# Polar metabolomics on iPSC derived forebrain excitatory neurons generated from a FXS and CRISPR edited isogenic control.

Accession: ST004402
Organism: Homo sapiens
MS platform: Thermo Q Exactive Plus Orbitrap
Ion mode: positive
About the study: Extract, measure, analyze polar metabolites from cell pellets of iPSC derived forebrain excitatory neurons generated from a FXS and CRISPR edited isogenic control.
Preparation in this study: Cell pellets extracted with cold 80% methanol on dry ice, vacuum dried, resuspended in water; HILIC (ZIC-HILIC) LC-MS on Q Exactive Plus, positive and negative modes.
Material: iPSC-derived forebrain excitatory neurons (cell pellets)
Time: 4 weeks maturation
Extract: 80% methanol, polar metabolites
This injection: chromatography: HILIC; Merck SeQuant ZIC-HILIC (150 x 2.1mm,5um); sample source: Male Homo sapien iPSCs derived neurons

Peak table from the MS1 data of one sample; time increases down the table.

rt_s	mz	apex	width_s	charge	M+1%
351	86.100	4.2e5	13	-	-
351	132.117	2.9e5	10	-	-
351	239.075	2.8e5	14	-	-
351	86.105	2.2e5	9	-	-
351	760.268	1.7e5	11	-	-
351	514.312	1.5e5	9	-	-
351	141.102	1.3e5	65	-	-
353	79.042	3.7e5	18	-	-
353	753.251	3.1e5	27	-	-
353	86.101	1.7e5	14	-	-
353	86.106	1.1e5	9	-	-
354	534.123	3.2e5	26	-	-
354	87.094	3.1e5	6	-	-
354	388.157	3.1e5	10	-	-
354	734.568	2.1e5	11	-	-
354	87.103	1.2e5	13	-	-
356	86.094	4.9e5	11	-	-
356	182.085	2.8e5	24	-	-
356	279.059	2.6e5	31	-	-
356	278.065	2.4e5	29	-	-
356	155.118	2.2e5	59	-	-
356	120.066	2.1e5	16	-	-
356	237.091	1.9e5	20	-	-
356	298.154	1.4e5	10	-	-
356	760.584	1.2e5	19	-	-
356	208.133	9.5e4	49	-	-
357	710.274	3.7e5	9	-	-
357	759.267	3.3e5	10	-	-
357	87.027	1.6e5	7	-	-
357	370.233	1.5e5	17	-	-
357	99.092	1.1e5	45	-	-
357	167.093	9.4e4	26	-	-
357	167.090	7.3e4	14	-	-
359	521.169	3.1e5	11	-	-
359	280.139	2.5e5	19	-	-
359	134.118	1.7e5	26	-	-
359	241.154	1.5e5	55	-	-
359	781.249	1.3e5	13	-	-
359	383.217	1.2e5	7	-	-
359	656.210	1.0e5	12	-	-
359	205.107	9.5e4	9	-	-
359	118.082	8.3e4	9	-	-
359	166.123	7.7e4	29	-	-
359	98.097	7.4e4	26	-	-
359	139.098	7.1e4	40	-	-
360	144.081	5.0e5	16	-	-
360	302.114	2.9e5	34	-	-
360	102.055	2.5e5	16	-	-
360	212.104	1.2e5	27	-	-
360	213.094	1.2e5	19	-	-
360	222.112	1.1e5	32	-	-
360	160.076	9.0e4	14	-	-
360	123.092	7.1e4	45	-	-
361	472.176	4.6e5	14	1	20
361	132.081	4.5e5	16	-	-
361	170.060	2.1e5	16	-	-
361	74.061	1.9e5	59	-	-
361	141.066	1.6e5	55	-	-
361	678.192	1.5e5	9	-	-
361	132.121	1.5e5	45	-	-
361	212.084	1.4e5	9	-	-
361	543.150	1.0e5	10	-	-
361	206.094	9.8e4	33	-	-
361	155.082	7.6e4	43	-	-
361	167.118	6.4e4	46	-	-
361	353.207	5.9e4	16	-	-
361	105.070	5.3e4	38	-	-
361	270.217	5.2e4	39	-	-
363	123.040	3.3e5	22	1	15
363	144.066	2.4e5	23	-	-
363	145.134	2.1e5	49	-	-
363	151.098	1.5e5	43	-	-
363	163.098	1.4e5	32	-	-
363	188.079	1.4e5	7	-	-
363	166.107	1.1e5	17	-	-
363	188.064	1.1e5	13	-	-
363	168.077	9.1e4	42	-	-
363	143.073	8.8e4	14	-	-
363	204.066	7.7e4	49	-	-
363	177.113	5.4e4	41	-	-
363	170.080	5.2e4	17	-	-
363	218.103	4.5e4	17	-	-
364	186.076	2.1e5	19	-	-
364	157.076	2.0e5	22	-	-
364	227.079	1.6e5	10	-	-
364	139.123	1.2e5	46	-	-
364	153.102	1.2e5	39	-	-
364	494.157	1.2e5	10	-	-
364	175.087	1.0e5	23	-	-
364	253.129	1.0e5	17	-	-
364	84.045	9.6e4	39	-	-
364	211.069	9.1e4	10	-	-
364	155.054	8.0e4	10	-	-
364	193.109	7.3e4	39	-	-
364	203.082	7.2e4	16	-	-
364	148.043	7.1e4	9	-	-
364	284.207	6.5e4	23	-	-
364	184.060	6.3e4	12	-	-
364	184.108	6.1e4	10	-	-
364	428.275	6.0e4	30	-	-
